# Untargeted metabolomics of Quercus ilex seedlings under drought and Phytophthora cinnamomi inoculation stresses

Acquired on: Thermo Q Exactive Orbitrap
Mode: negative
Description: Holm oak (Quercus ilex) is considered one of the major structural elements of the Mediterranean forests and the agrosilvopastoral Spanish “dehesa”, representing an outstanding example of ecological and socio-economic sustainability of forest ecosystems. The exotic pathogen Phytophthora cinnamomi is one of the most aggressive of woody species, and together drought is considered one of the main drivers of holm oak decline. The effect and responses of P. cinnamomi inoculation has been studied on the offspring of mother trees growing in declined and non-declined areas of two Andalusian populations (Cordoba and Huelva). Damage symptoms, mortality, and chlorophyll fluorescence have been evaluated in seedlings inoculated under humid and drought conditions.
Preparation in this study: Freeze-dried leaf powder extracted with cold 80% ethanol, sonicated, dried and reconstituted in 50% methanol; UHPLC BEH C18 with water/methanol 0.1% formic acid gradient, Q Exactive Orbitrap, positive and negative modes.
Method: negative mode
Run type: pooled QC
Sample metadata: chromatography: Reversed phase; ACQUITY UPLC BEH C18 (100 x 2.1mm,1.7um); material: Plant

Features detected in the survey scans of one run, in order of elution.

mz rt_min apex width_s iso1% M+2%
184.061 3.45 9.2e5 5 - -
849.129 3.46 9.7e5 3 45 -
509.093 3.47 1.5e6 3 25 -
279.108 3.47 1.5e6 5 10 -
978.142 3.47 7.9e5 3 107 -
327.051 3.47 4.1e6 3 19 -
561.065 3.47 2.9e6 3 26 6
316.033 3.47 2.3e6 3 24 -
633.073 3.48 5.2e6 3 27 8
451.124 3.48 2.3e6 8 24 6
834.110 3.48 2.1e6 2 87 -
113.989 3.48 5.9e6 3 - -
659.060 3.48 1.0e6 2 50 -
651.051 3.49 8.3e6 3 61 -
613.053 3.49 6.2e6 3 62 -
601.055 3.49 3.9e6 3 65 -
651.521 3.49 1.6e6 3 72 -
662.042 3.49 1.2e6 4 57 -
405.082 3.50 1.4e6 6 28 -
617.069 3.50 1.9e6 2 49 -
881.193 3.51 4.1e6 4 51 19
891.133 3.51 1.1e6 2 80 -
467.119 3.52 1.9e6 2 24 -
204.030 3.52 1.9e6 5 12 -
754.092 3.52 1.2e6 3 77 -
620.073 3.52 9.5e5 4 72 -
584.125 3.52 2.1e6 9 62 -
475.034 3.53 2.4e6 3 18 -
211.061 3.53 8.5e5 4 12 -
663.136 3.53 7.6e5 3 71 -
951.074 3.54 9.8e5 3 38 14
606.162 3.54 8.7e5 2 38 -
353.088 3.54 2.1e6 5 - -
593.130 3.55 5.5e6 3 32 7
419.098 3.55 1.2e6 6 - -
366.083 3.56 1.7e6 3 16 -
355.067 3.56 1.1e6 5 19 -
728.156 3.57 1.1e6 12 72 -
664.070 3.57 3.5e6 2 85 -
279.108 3.57 3.3e6 4 12 -
113.989 3.58 6.1e6 3 - -
112.982 3.58 1.7e6 2 - -
137.024 3.58 1.7e6 2 - -
315.108 3.58 7.6e5 4 - -
145.050 3.58 1.2e6 4 - -
465.104 3.59 1.0e6 6 24 -
599.116 3.60 1.8e6 8 37 11
137.024 3.60 2.0e6 4 - -
183.030 3.60 1.1e6 4 10 -
514.038 3.61 3.4e6 2 50 -
746.094 3.61 3.3e6 8 79 -
591.114 3.61 8.9e5 9 - -
575.119 3.62 2.8e6 12 - -
203.056 3.62 1.7e6 4 8 -
745.140 3.62 1.6e6 3 37 11
577.098 3.62 1.3e6 3 - -
113.989 3.62 5.2e6 2 - -
433.077 3.62 2.4e6 5 22 -
463.088 3.62 2.2e6 6 24 -
479.083 3.62 1.8e6 5 25 -
561.065 3.62 1.1e6 6 - -
531.054 3.62 9.1e5 3 18 -
483.078 3.62 8.3e5 3 21 -
509.093 3.63 1.5e6 7 - -
437.109 3.63 9.8e5 5 24 -
577.174 3.63 9.0e5 13 - -
327.051 3.63 1.5e6 6 - -
652.133 3.63 9.6e5 3 89 -
315.072 3.63 8.8e5 5 15 -
620.072 3.64 7.6e5 3 29 -
125.024 3.65 1.7e6 6 - -
113.989 3.65 5.8e6 2 - -
323.134 3.65 8.8e5 5 - -
281.030 3.65 8.7e5 4 14 -
271.070 3.66 9.3e5 3 - -
203.083 3.67 3.6e6 4 13 -
78.959 3.67 1.8e6 3 - -
419.119 3.67 1.1e6 3 20 -
343.103 3.67 9.5e5 4 14 -
181.051 3.67 2.6e6 4 12 -
429.104 3.67 2.4e6 5 21 -
100.934 3.67 2.1e6 4 - -
383.098 3.68 1.3e6 4 16 -
169.014 3.68 3.4e6 5 8 -
695.071 3.70 1.3e6 11 55 -
132.923 3.70 1.3e6 14 - -
691.128 3.70 3.6e6 8 37 10
645.122 3.70 3.5e6 12 36 -
613.112 3.70 3.2e6 7 32 27
112.982 3.70 1.8e6 9 - -
113.989 3.71 5.5e6 3 - -
151.040 3.71 3.1e6 21 - -
707.161 3.71 1.1e6 7 41 12
576.126 3.71 4.8e6 4 58 -
355.067 3.71 7.9e5 5 - -
863.207 3.73 1.1e6 2 47 -
528.036 3.73 1.0e6 2 52 -
451.124 3.74 2.1e6 6 27 5
417.104 3.74 8.3e5 5 21 -
933.064 3.74 3.0e6 2 99 -
137.024 3.75 8.0e6 4 7 -
664.071 3.75 3.0e6 3 66 -
158.082 3.75 8.8e5 4 - -
299.077 3.75 8.4e5 4 12 -
963.175 3.75 1.7e6 3 50 17
751.151 3.76 2.2e6 4 43 -
512.059 3.76 8.5e5 3 42 -
587.057 3.77 1.5e6 3 61 -
319.085 3.77 1.0e6 4 18 -
383.038 3.77 4.2e6 4 14 3
353.049 3.77 1.6e6 4 15 -
739.188 3.77 9.9e5 10 49 16
475.034 3.77 7.6e5 3 49 -
624.075 3.78 1.9e6 3 81 -
652.058 3.78 1.7e6 3 59 -
614.060 3.78 1.5e6 3 55 -
359.098 3.78 8.1e5 4 23 -
183.066 3.79 1.5e6 4 13 -
78.959 3.79 2.8e6 6 - -
725.172 3.80 3.8e6 8 38 11
584.125 3.80 1.8e6 9 28 -
176.936 3.80 7.6e5 12 - -
720.159 3.81 5.1e6 7 80 -
371.098 3.81 1.4e6 4 19 -
769.147 3.81 7.8e5 4 77 -
241.892 3.81 7.6e5 11 - -
113.989 3.82 5.8e6 4 - -
164.957 3.82 3.4e6 11 - -
194.946 3.82 1.7e6 12 - -
183.030 3.82 8.5e5 4 13 -
78.959 3.84 2.8e6 4 - -
174.956 3.84 1.8e6 12 - -
721.140 3.84 1.6e6 2 45 -
401.109 3.84 1.9e6 4 19 -
110.976 3.84 9.7e5 41 - -
112.982 3.85 2.0e6 10 - -
112.982 3.85 2.0e6 15 - -
881.193 3.85 1.4e6 9 - -
864.190 3.85 1.1e6 10 94 -
113.989 3.86 5.8e6 9 - -
633.073 3.86 4.0e6 3 28 6
309.119 3.86 3.2e6 4 13 -
389.088 3.86 9.3e5 5 24 -
316.033 3.86 1.5e6 3 29 -
393.050 3.87 1.6e6 5 14 -
241.072 3.88 1.5e6 4 - -
222.077 3.88 7.9e5 4 - -
481.135 3.88 7.7e5 4 27 -
723.156 3.89 2.0e6 4 40 -
189.077 3.89 7.9e5 4 - -
591.114 3.90 4.6e6 5 35 -
651.051 3.90 4.1e6 3 61 -
613.054 3.90 3.7e6 2 58 -
601.055 3.90 1.9e6 2 65 -
210.041 3.90 1.4e6 4 10 -
662.041 3.90 8.9e5 2 49 -
305.067 3.90 7.9e5 9 18 -
395.192 3.91 3.0e6 4 18 4
451.218 3.91 9.8e5 4 22 -
576.127 3.91 7.1e6 5 67 -
346.114 3.91 1.3e6 3 - -
300.109 3.92 5.1e6 3 15 -
407.065 3.92 1.4e6 4 13 -
746.094 3.92 4.1e6 3 98 -
508.101 3.92 8.4e5 6 - -
419.098 3.93 3.3e6 5 21 -
355.067 3.93 2.3e6 4 25 -
483.078 3.93 1.3e6 3 23 -
1017.208 3.93 1.2e6 2 49 -
455.036 3.93 1.1e6 6 - -
110.976 3.93 3.1e6 2 - -
891.133 3.93 2.0e6 6 87 -
115.921 3.93 1.7e6 6 - -
388.996 3.93 1.1e6 5 - -
419.029 3.93 1.0e6 3 - -
295.046 3.93 9.0e5 3 - -
191.020 3.94 2.8e6 6 - -
587.137 3.94 9.9e5 4 - -
100.933 3.94 4.8e6 2 - -
144.923 3.94 1.7e6 4 - -
677.126 3.94 1.6e6 5 38 -
123.045 3.94 1.3e6 2 - -
288.391 3.94 9.6e5 5 - -
213.040 3.94 7.9e5 2 - -
159.045 3.94 7.8e5 3 - -
117.929 3.95 2.1e6 3 - -
286.756 3.95 8.6e5 5 - -
112.987 3.95 3.6e6 5 - -
109.029 3.95 3.4e6 2 - -
125.024 3.95 3.4e6 3 - -
481.134 3.95 1.7e6 4 21 -
121.029 3.95 1.2e6 4 - -
311.053 3.95 8.8e5 4 - -
91.004 3.96 5.7e6 3 5 -
100.933 3.96 5.5e6 3 - -
112.990 3.96 2.0e6 26 - -
133.014 3.96 1.9e6 6 - -
179.035 3.96 1.5e6 4 - -
727.194 3.96 8.3e5 4 39 -
101.934 3.96 8.1e5 5 - -
313.092 3.96 7.7e5 4 - -
130.944 3.96 1.7e6 5 - -
114.934 3.96 1.2e6 5 - -
689.151 3.96 1.0e6 5 - -
635.089 3.96 9.0e5 4 - -
289.758 3.96 8.7e5 3 - -
869.230 3.97 5.7e6 4 57 18
407.007 3.97 5.1e6 5 24 8
72.269 3.97 4.3e6 4 - -
123.045 3.97 2.2e6 3 - -
401.054 3.97 1.5e6 5 - -
291.422 3.97 1.2e6 3 - -
144.790 3.97 1.2e6 4 - -
221.082 3.97 1.2e6 4 - -
205.050 3.97 1.2e6 3 - -
381.176 3.97 7.6e5 3 - -
245.082 3.97 6.8e6 4 17 -
323.033 3.97 2.5e6 4 14 40
290.088 3.97 1.6e6 4 - -
203.071 3.97 1.3e6 4 - -
286.749 3.97 1.2e6 4 - -
632.062 3.97 1.2e6 5 - -
615.128 3.97 9.6e5 4 - -
164.011 3.97 8.0e5 3 - -
118.927 3.97 7.6e5 5 - -
151.040 3.98 7.3e6 8 12 -
385.033 3.98 3.2e6 3 - -
112.989 3.98 2.8e6 8 - -
149.024 3.98 1.6e6 6 - -
421.023 3.98 1.4e6 5 21 -
647.138 3.98 9.1e5 5 - -
463.088 3.98 3.3e6 3 20 -
465.104 3.98 2.8e6 4 25 -
165.019 3.98 2.2e6 5 12 -
132.923 3.98 1.8e6 5 - -
625.156 3.98 1.1e6 3 - -
203.056 3.98 9.6e5 3 - -
301.104 3.98 9.3e5 4 - -
110.976 3.99 3.6e6 4 - -
435.092 3.99 7.6e5 5 - -
163.040 4.00 3.9e6 3 12 -
451.124 4.00 1.6e6 3 38 -
409.030 4.00 1.6e6 6 - -
119.050 4.00 1.5e6 3 - -
849.203 4.00 8.4e5 3 45 27
204.030 4.00 2.8e6 3 10 -
333.061 4.00 1.4e6 6 15 -
715.224 4.00 8.3e5 2 - -
405.080 4.01 2.0e6 3 18 -
112.981 4.01 1.5e6 2 - -
435.070 4.01 3.6e6 3 17 -
345.119 4.01 3.6e6 2 15 -
756.106 4.01 1.2e6 3 76 -
487.166 4.01 9.7e5 2 - -
425.145 4.02 3.3e6 3 20 -
329.088 4.03 5.9e6 3 15 -
219.124 4.03 1.7e6 3 11 -
183.030 4.03 1.3e6 3 - -
495.078 4.03 1.2e6 4 - -
319.085 4.03 9.6e5 4 - -
612.075 4.04 4.3e6 4 53 -
748.109 4.04 2.7e6 3 66 -
584.124 4.04 1.9e6 9 80 -
728.158 4.04 1.0e6 16 72 -
455.156 4.04 1.0e6 3 23 17
633.073 4.05 2.0e6 4 27 -
830.097 4.05 1.3e6 3 73 -
371.134 4.05 9.7e5 3 16 -
483.078 4.06 1.6e6 5 24 -
211.061 4.06 1.1e6 3 11 -
1017.210 4.06 8.6e5 4 44 -
389.109 4.06 7.9e5 3 14 -
151.040 4.06 5.2e6 1 - -
423.093 4.06 3.1e6 3 19 -
508.101 4.06 1.3e6 3 58 -
593.130 4.08 6.5e6 3 32 7
652.133 4.08 1.7e6 6 68 -
709.078 4.08 1.4e6 4 69 -
481.099 4.09 2.6e6 3 23 -
785.084 4.09 1.4e6 5 49 15
607.146 4.09 1.9e6 3 34 9
392.038 4.09 9.3e5 3 42 -
395.135 4.09 7.7e5 3 23 -
881.193 4.10 2.9e6 6 48 16
527.140 4.10 2.1e6 3 25 -
625.116 4.10 9.1e5 4 62 -
577.632 4.10 7.6e5 6 - -
451.218 4.11 4.4e6 3 23 4
403.088 4.11 1.1e6 3 18 -
138.056 4.11 9.7e5 3 - -
720.159 4.12 2.8e6 15 84 -
167.035 4.12 1.5e6 4 11 -
465.104 4.12 1.5e6 3 24 -
373.093 4.12 9.0e5 4 21 -
167.071 4.13 1.8e6 3 13 -
165.056 4.13 2.6e6 3 9 -
293.030 4.13 9.5e5 3 - -
591.114 4.14 2.1e6 4 45 -
407.156 4.14 8.0e5 4 21 -
287.056 4.14 4.8e6 3 16 -
413.166 4.14 1.3e6 4 17 -
645.123 4.14 1.1e6 3 32 -
285.040 4.14 8.8e5 3 22 -
389.145 4.14 7.8e5 3 17 -
303.051 4.15 3.3e6 4 16 -
675.112 4.15 2.6e6 3 30 7
241.108 4.15 7.7e5 3 - -
347.077 4.15 9.8e5 3 22 -
499.086 4.15 7.6e5 3 21 -
112.982 4.16 2.0e6 7 - -
421.113 4.16 1.1e6 4 18 -
864.190 4.16 8.8e5 19 - -
575.119 4.16 8.8e5 4 - -
551.039 4.17 2.2e6 3 56 -
375.093 4.17 9.5e5 3 18 -
597.107 4.17 9.0e5 3 26 -
329.088 4.17 1.7e6 3 15 -
581.091 4.17 1.2e6 3 22 -
112.982 4.18 2.1e6 12 - -
327.108 4.18 1.5e6 3 18 -
633.073 4.18 1.4e6 4 67 -
603.070 4.18 5.2e6 3 55 -
437.109 4.18 2.9e6 3 20 -
483.078 4.18 2.8e6 3 27 -
501.183 4.18 9.3e5 3 19 -
299.077 4.19 9.0e5 3 15 -
652.133 4.19 1.5e6 4 33 -
377.088 4.20 3.5e6 4 18 3
439.161 4.20 2.6e6 3 26 -
584.106 4.20 1.5e6 3 70 -
457.171 4.20 1.2e6 3 24 -
963.175 4.20 9.1e5 4 49 25
144.045 4.20 3.2e6 2 - -
647.198 4.20 1.3e6 4 31 -
860.081 4.20 8.3e5 3 87 -
348.130 4.21 7.3e6 3 15 3
405.086 4.21 1.5e6 3 17 -
321.119 4.21 7.8e5 3 17 -
181.051 4.21 2.4e6 3 12 -
431.156 4.21 1.7e6 3 20 -
325.093 4.22 2.0e6 3 19 -
403.124 4.22 1.3e6 3 18 -
593.130 4.22 1.1e6 3 27 -
469.171 4.23 2.7e6 3 26 5
542.034 4.23 1.1e6 6 50 -
447.187 4.24 9.8e5 3 22 -
369.082 4.25 5.8e6 3 17 3
219.124 4.25 1.2e6 3 11 -
285.134 4.26 5.7e6 3 16 -
121.029 4.26 4.1e6 3 8 -
177.019 4.26 4.0e6 3 11 -
527.140 4.26 1.7e6 3 29 -
551.081 4.27 1.7e6 4 24 -
822.099 4.27 8.4e5 3 91 -
407.098 4.27 7.9e5 3 17 -
521.090 4.27 7.9e5 4 26 -
285.061 4.27 6.3e6 3 13 -
567.096 4.27 2.1e6 3 24 6
827.123 4.27 1.2e6 3 39 14
447.164 4.27 9.8e5 3 18 -
382.114 4.28 3.3e6 3 18 -
467.036 4.28 1.6e6 3 48 -
445.135 4.28 1.6e6 3 19 -
511.109 4.28 1.5e6 3 23 10
175.061 4.29 1.8e6 3 8 -
489.080 4.29 9.8e5 4 21 34
417.140 4.29 8.8e5 3 26 -
401.145 4.29 8.1e5 3 17 -
860.082 4.29 1.3e6 4 87 -
113.989 4.30 5.8e6 4 - -
78.959 4.30 2.5e6 20 - -
392.038 4.30 1.1e6 3 44 -
165.019 4.31 2.0e6 3 11 -
541.169 4.31 1.8e6 3 26 6
451.218 4.31 1.8e6 3 22 -
511.179 4.31 1.3e6 3 29 -
650.073 4.31 7.9e5 2 80 -
413.166 4.31 7.7e5 3 21 -
647.198 4.31 3.4e6 5 38 11
539.140 4.31 7.6e5 3 29 -
579.150 4.32 4.1e6 3 34 7
677.208 4.33 7.7e5 3 34 -
425.145 4.33 2.6e6 3 22 -
523.166 4.33 1.5e6 3 24 -
449.109 4.34 2.7e6 3 23 -
495.114 4.34 9.8e5 3 32 -
954.097 4.34 8.9e5 3 82 -
175.097 4.34 1.0e6 3 - -
299.041 4.34 9.0e5 3 - -
179.035 4.35 6.4e6 3 9 -
535.086 4.35 1.1e6 3 27 -
652.133 4.35 1.0e6 6 - -
409.060 4.35 1.9e6 3 22 -
784.076 4.35 1.1e6 3 66 -
391.124 4.36 3.6e6 2 15 -
78.959 4.36 2.5e6 5 - -
449.203 4.36 9.0e5 3 - -
483.114 4.37 3.8e6 3 29 5
453.119 4.37 1.7e6 3 27 -
652.634 4.37 7.8e5 10 16 -
